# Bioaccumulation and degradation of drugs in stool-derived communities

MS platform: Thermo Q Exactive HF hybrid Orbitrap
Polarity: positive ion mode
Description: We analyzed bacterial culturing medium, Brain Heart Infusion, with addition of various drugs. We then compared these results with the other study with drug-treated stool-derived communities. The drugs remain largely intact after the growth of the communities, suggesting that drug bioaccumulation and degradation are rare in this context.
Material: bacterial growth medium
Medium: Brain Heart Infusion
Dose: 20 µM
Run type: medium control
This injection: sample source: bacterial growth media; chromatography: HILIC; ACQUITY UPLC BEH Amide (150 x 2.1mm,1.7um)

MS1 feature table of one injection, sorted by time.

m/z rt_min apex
207.149 1.19 3.8e5
487.230 1.20 4.1e5
282.120 1.21 4.6e6
260.106 1.21 1.5e6
250.116 1.21 7.8e5
139.123 1.21 1.2e6
293.113 1.22 2.4e6
206.056 1.22 6.1e5
338.342 1.22 4.4e5
328.916 1.22 4.0e5
281.186 1.22 3.7e5
111.092 1.23 4.6e6
263.124 1.23 1.6e6
314.090 1.23 7.6e5
222.087 1.23 6.2e5
278.186 1.23 4.6e5
573.243 1.23 3.8e5
298.116 1.24 3.7e6
239.139 1.24 8.2e5
177.139 1.24 5.5e5
231.080 1.24 5.5e5
235.108 1.24 3.7e5
321.192 1.25 1.2e6
69.033 1.25 4.4e5
182.093 1.25 3.8e5
112.095 1.25 3.4e5
210.124 1.25 3.4e5
301.130 1.26 4.5e6
60.045 1.26 3.1e6
211.108 1.26 1.9e6
127.039 1.26 1.6e6
376.059 1.26 5.8e5
295.111 1.26 5.7e5
278.141 1.26 5.0e5
242.022 1.26 4.1e5
166.086 1.27 3.6e6
120.081 1.27 2.4e6
231.134 1.27 1.6e6
446.196 1.27 1.3e6
311.074 1.27 8.2e5
229.138 1.27 7.4e5
207.124 1.27 6.5e5
160.097 1.27 4.0e5
69.034 1.27 3.4e5
293.147 1.27 3.4e5
169.058 1.27 1.8e6
230.102 1.27 1.8e6
323.112 1.27 4.2e5
146.081 1.27 4.2e5
127.117 1.29 3.6e5
219.080 1.29 3.0e6
140.053 1.29 4.3e5
228.085 1.29 4.2e5
127.096 1.29 3.8e5
156.066 1.29 3.3e5
195.113 1.30 1.3e6
239.175 1.30 7.2e5
184.116 1.30 6.9e5
227.011 1.30 5.2e5
233.129 1.30 3.5e5
132.066 1.31 1.1e6
344.054 1.31 4.1e5
342.203 1.31 4.6e6
241.155 1.31 2.2e6
224.092 1.31 6.3e5
102.055 1.31 4.4e5
263.105 1.31 4.2e5
159.076 1.31 3.6e5
181.134 1.32 1.7e6
159.092 1.32 5.5e5
168.048 1.32 4.3e5
338.169 1.32 4.2e5
124.095 1.33 2.0e6
223.144 1.33 1.6e6
144.066 1.33 6.4e5
128.120 1.33 5.8e5
316.187 1.33 1.3e6
251.103 1.33 8.4e5
343.206 1.33 7.5e5
364.185 1.34 4.6e5
81.017 1.35 2.0e6
125.107 1.35 8.0e5
184.097 1.35 5.6e5
257.113 1.35 5.9e5
180.088 1.35 5.0e5
60.045 1.37 2.8e6
190.107 1.37 1.7e6
201.123 1.37 1.6e6
197.092 1.37 1.0e6
115.087 1.37 7.3e5
143.082 1.37 4.2e5
253.112 1.37 4.1e5
249.084 1.38 6.8e5
161.092 1.38 3.0e6
114.128 1.38 6.8e5
223.108 1.38 4.1e5
453.271 1.38 3.6e5
299.160 1.38 3.5e5
468.282 1.38 3.3e5
252.109 1.39 4.4e6
